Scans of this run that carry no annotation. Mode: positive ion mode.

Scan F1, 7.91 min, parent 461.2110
* m/z: 119.0890 | int: 69.4
* m/z: 151.1083 | int: 65.3
* m/z: 175.9678 | int: 61.3
* m/z: 185.0819 | int: 61.3
* m/z: 201.1147 | int: 55.1
* m/z: 205.1178 | int: 46.9
* m/z: 217.1608 | int: 44.9
* m/z: 218.1284 | int: 44.9
* m/z: 259.1473 | int: 100.0
* m/z: 295.1856 | int: 98.0
* m/z: 302.1911 | int: 59.2
* m/z: 315.1907 | int: 44.9
* m/z: 343.2004 | int: 53.1
* m/z: 375.1605 | int: 44.9
* m/z: 380.0988 | int: 46.9
* m/z: 397.1746 | int: 65.3
* m/z: 400.2098 | int: 44.9
* m/z: 410.6963 | int: 71.4
* m/z: 425.1992 | int: 98.0
* m/z: 434.6914 | int: 59.2
* m/z: 443.2778 | int: 46.9
* m/z: 444.3144 | int: 71.4

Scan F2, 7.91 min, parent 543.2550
* m/z: 70.0683 | int: 29.6
* m/z: 103.0371 | int: 39.5
* m/z: 125.1346 | int: 40.7
* m/z: 137.0617 | int: 44.5
* m/z: 249.0551 | int: 30.9
* m/z: 326.0292 | int: 37.0
* m/z: 327.1506 | int: 29.6
* m/z: 342.1765 | int: 49.4
* m/z: 361.2417 | int: 34.6
* m/z: 367.1900 | int: 58.1
* m/z: 375.0697 | int: 40.7
* m/z: 377.7693 | int: 58.1
* m/z: 403.2126 | int: 49.4
* m/z: 406.1713 | int: 32.1
* m/z: 412.2289 | int: 30.9
* m/z: 445.2437 | int: 33.3
* m/z: 502.3096 | int: 40.7
* m/z: 503.1923 | int: 29.6
* m/z: 514.2585 | int: 66.7
* m/z: 526.1985 | int: 40.7
* m/z: 534.2812 | int: 42.0
* m/z: 534.7720 | int: 100.0

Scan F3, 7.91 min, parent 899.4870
* m/z: 186.1199 | int: 1.0
* m/z: 261.1226 | int: 1.2
* m/z: 273.1042 | int: 0.9
* m/z: 293.0898 | int: 0.9
* m/z: 318.3159 | int: 3.8
* m/z: 474.2324 | int: 0.8
* m/z: 528.0769 | int: 1.6
* m/z: 599.0265 | int: 0.7
* m/z: 627.2988 | int: 1.5
* m/z: 648.1667 | int: 1.6
* m/z: 682.1653 | int: 0.8
* m/z: 696.2978 | int: 0.9
* m/z: 816.9669 | int: 0.7
* m/z: 825.4056 | int: 0.7
* m/z: 834.3735 | int: 0.9
* m/z: 843.4205 | int: 0.9
* m/z: 857.9163 | int: 0.8
* m/z: 876.9490 | int: 1.0
* m/z: 881.9106 | int: 0.9
* m/z: 888.5025 | int: 1.5
* m/z: 890.0879 | int: 0.7
* m/z: 899.4838 | int: 100.0

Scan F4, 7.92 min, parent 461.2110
* m/z: 86.1030 | int: 24.5
* m/z: 95.0471 | int: 22.6
* m/z: 95.0854 | int: 38.7
* m/z: 98.0937 | int: 30.2
* m/z: 143.0697 | int: 34.9
* m/z: 145.0609 | int: 22.6
* m/z: 153.0179 | int: 55.7
* m/z: 167.0460 | int: 32.1
* m/z: 229.1195 | int: 22.6
* m/z: 258.1154 | int: 100.0
* m/z: 268.2450 | int: 30.2
* m/z: 278.8406 | int: 29.3
* m/z: 315.1661 | int: 29.3
* m/z: 316.3038 | int: 24.5
* m/z: 332.0904 | int: 30.2
* m/z: 372.1461 | int: 23.6
* m/z: 378.7819 | int: 29.3
* m/z: 403.1998 | int: 28.3
* m/z: 421.1189 | int: 50.0
* m/z: 424.8893 | int: 27.4
* m/z: 426.2331 | int: 39.6
* m/z: 433.1713 | int: 33.0

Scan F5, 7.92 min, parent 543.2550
* m/z: 120.0177 | int: 26.3
* m/z: 133.0935 | int: 46.5
* m/z: 206.1277 | int: 34.2
* m/z: 222.1201 | int: 39.5
* m/z: 313.0335 | int: 27.2
* m/z: 355.2563 | int: 35.1
* m/z: 363.0578 | int: 46.5
* m/z: 382.1445 | int: 29.8
* m/z: 383.1729 | int: 32.5
* m/z: 439.1903 | int: 24.6
* m/z: 439.4193 | int: 29.8
* m/z: 465.4064 | int: 26.3
* m/z: 501.1642 | int: 24.6
* m/z: 502.3091 | int: 45.6
* m/z: 513.7466 | int: 28.9
* m/z: 514.2546 | int: 100.0
* m/z: 514.7546 | int: 26.3
* m/z: 525.2762 | int: 32.5
* m/z: 525.3043 | int: 34.2
* m/z: 534.7595 | int: 47.4
* m/z: 534.7801 | int: 64.1
* m/z: 535.7736 | int: 61.4

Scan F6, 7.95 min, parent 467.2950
* m/z: 101.0571 | int: 100.0
* m/z: 114.0990 | int: 35.7
* m/z: 121.0744 | int: 35.7
* m/z: 135.1002 | int: 60.4
* m/z: 207.0627 | int: 39.6
* m/z: 222.1109 | int: 49.5
* m/z: 222.1951 | int: 43.6
* m/z: 233.1450 | int: 26.7
* m/z: 236.1034 | int: 26.7
* m/z: 255.0618 | int: 45.5
* m/z: 304.1707 | int: 26.7
* m/z: 325.0857 | int: 36.6
* m/z: 347.0485 | int: 36.6
* m/z: 348.1519 | int: 28.7
* m/z: 355.2442 | int: 29.7
* m/z: 367.2840 | int: 27.7
* m/z: 382.2789 | int: 58.4
* m/z: 385.2669 | int: 46.5
* m/z: 409.1984 | int: 28.7
* m/z: 410.1917 | int: 58.4
* m/z: 412.2617 | int: 27.7
* m/z: 427.1796 | int: 33.7

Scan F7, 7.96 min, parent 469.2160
* m/z: 96.0814 | int: 29.3
* m/z: 129.0226 | int: 20.7
* m/z: 151.0344 | int: 20.7
* m/z: 203.1125 | int: 25.0
* m/z: 273.1903 | int: 24.1
* m/z: 279.1873 | int: 21.5
* m/z: 295.1552 | int: 25.0
* m/z: 316.7581 | int: 20.7
* m/z: 324.2245 | int: 22.4
* m/z: 325.0641 | int: 20.7
* m/z: 325.1227 | int: 22.4
* m/z: 338.6851 | int: 31.9
* m/z: 344.2715 | int: 25.8
* m/z: 357.1334 | int: 21.5
* m/z: 388.1773 | int: 44.8
* m/z: 411.1987 | int: 100.0
* m/z: 411.2171 | int: 26.7
* m/z: 424.9778 | int: 22.4
* m/z: 428.1935 | int: 33.6
* m/z: 438.0877 | int: 49.9
* m/z: 443.1978 | int: 20.7
* m/z: 456.1323 | int: 34.4

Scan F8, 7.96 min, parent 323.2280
* m/z: 81.0726 | int: 100.0
* m/z: 91.0508 | int: 77.2
* m/z: 93.0771 | int: 91.2
* m/z: 97.1038 | int: 71.9
* m/z: 105.0727 | int: 52.6
* m/z: 119.0851 | int: 66.7
* m/z: 122.1099 | int: 57.9
* m/z: 123.0899 | int: 63.1
* m/z: 137.0924 | int: 70.2
* m/z: 149.1089 | int: 54.4
* m/z: 151.1102 | int: 52.6
* m/z: 151.1195 | int: 77.2
* m/z: 156.9852 | int: 50.9
* m/z: 169.1170 | int: 77.2
* m/z: 193.0969 | int: 54.4
* m/z: 204.1100 | int: 52.6
* m/z: 219.1401 | int: 56.2
* m/z: 224.9298 | int: 79.0
* m/z: 237.1222 | int: 79.0
* m/z: 249.1728 | int: 70.2
* m/z: 265.1522 | int: 86.0
* m/z: 277.2112 | int: 68.4

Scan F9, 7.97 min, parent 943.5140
* m/z: 336.9148 | int: 2.1
* m/z: 411.2066 | int: 1.7
* m/z: 428.1171 | int: 1.9
* m/z: 471.0240 | int: 1.8
* m/z: 488.1387 | int: 2.9
* m/z: 592.0933 | int: 2.6
* m/z: 613.3535 | int: 2.7
* m/z: 643.3535 | int: 4.9
* m/z: 653.6391 | int: 2.2
* m/z: 679.3406 | int: 2.8
* m/z: 786.7932 | int: 1.8
* m/z: 796.9342 | int: 2.1
* m/z: 811.9264 | int: 1.9
* m/z: 837.4832 | int: 2.3
* m/z: 843.8755 | int: 1.8
* m/z: 864.9903 | int: 3.8
* m/z: 870.2283 | int: 3.0
* m/z: 876.4164 | int: 2.1
* m/z: 894.4117 | int: 2.5
* m/z: 898.2101 | int: 2.1
* m/z: 917.4953 | int: 2.2
* m/z: 943.5051 | int: 100.0

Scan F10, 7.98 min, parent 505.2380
* m/z: 82.0587 | int: 31.4
* m/z: 99.0818 | int: 42.9
* m/z: 107.0916 | int: 61.4
* m/z: 203.1915 | int: 50.0
* m/z: 209.0690 | int: 32.9
* m/z: 209.1691 | int: 75.7
* m/z: 221.1336 | int: 37.2
* m/z: 231.1447 | int: 47.1
* m/z: 279.1624 | int: 70.0
* m/z: 282.0662 | int: 100.0
* m/z: 315.2372 | int: 34.3
* m/z: 324.0771 | int: 38.6
* m/z: 329.2187 | int: 35.7
* m/z: 331.7722 | int: 44.3
* m/z: 409.2410 | int: 35.7
* m/z: 447.2225 | int: 60.8
* m/z: 447.2385 | int: 34.3
* m/z: 454.2144 | int: 32.9
* m/z: 459.8120 | int: 45.7
* m/z: 464.2010 | int: 47.1
* m/z: 478.2206 | int: 32.9
* m/z: 488.7776 | int: 48.6

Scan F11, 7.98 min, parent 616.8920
* m/z: 189.0413 | int: 39.8
* m/z: 245.0412 | int: 26.1
* m/z: 246.0423 | int: 27.3
* m/z: 258.9735 | int: 34.1
* m/z: 283.9136 | int: 29.5
* m/z: 310.0851 | int: 37.5
* m/z: 349.6812 | int: 50.0
* m/z: 440.2051 | int: 34.1
* m/z: 446.9967 | int: 28.4
* m/z: 454.2669 | int: 27.3
* m/z: 467.7100 | int: 27.3
* m/z: 483.1557 | int: 47.7
* m/z: 499.7474 | int: 28.4
* m/z: 519.2867 | int: 30.7
* m/z: 519.3929 | int: 62.5
* m/z: 572.7842 | int: 100.0
* m/z: 587.2898 | int: 28.4
* m/z: 587.8099 | int: 52.3
* m/z: 589.3004 | int: 27.3
* m/z: 599.7667 | int: 27.3
* m/z: 600.1176 | int: 28.4
* m/z: 609.7266 | int: 37.5

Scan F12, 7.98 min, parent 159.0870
* m/z: 91.0479 | int: 5.8
* m/z: 91.0541 | int: 13.6
* m/z: 104.0621 | int: 5.5
* m/z: 105.0705 | int: 8.2
* m/z: 115.0122 | int: 5.8
* m/z: 115.0559 | int: 38.5
* m/z: 116.0634 | int: 5.8
* m/z: 117.0682 | int: 6.7
* m/z: 119.0604 | int: 7.0
* m/z: 127.0532 | int: 21.8
* m/z: 128.0649 | int: 55.2
* m/z: 129.0697 | int: 100.0
* m/z: 130.0773 | int: 8.2
* m/z: 142.0760 | int: 7.0
* m/z: 144.0871 | int: 10.9
* m/z: 145.0976 | int: 7.3

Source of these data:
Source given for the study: cover crops
Preparation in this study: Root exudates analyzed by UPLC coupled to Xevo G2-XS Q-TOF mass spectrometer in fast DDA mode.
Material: root exudate
Title: CoverCrop RootExudates LCMS/MS DDA
Keywords: cover crops
Repository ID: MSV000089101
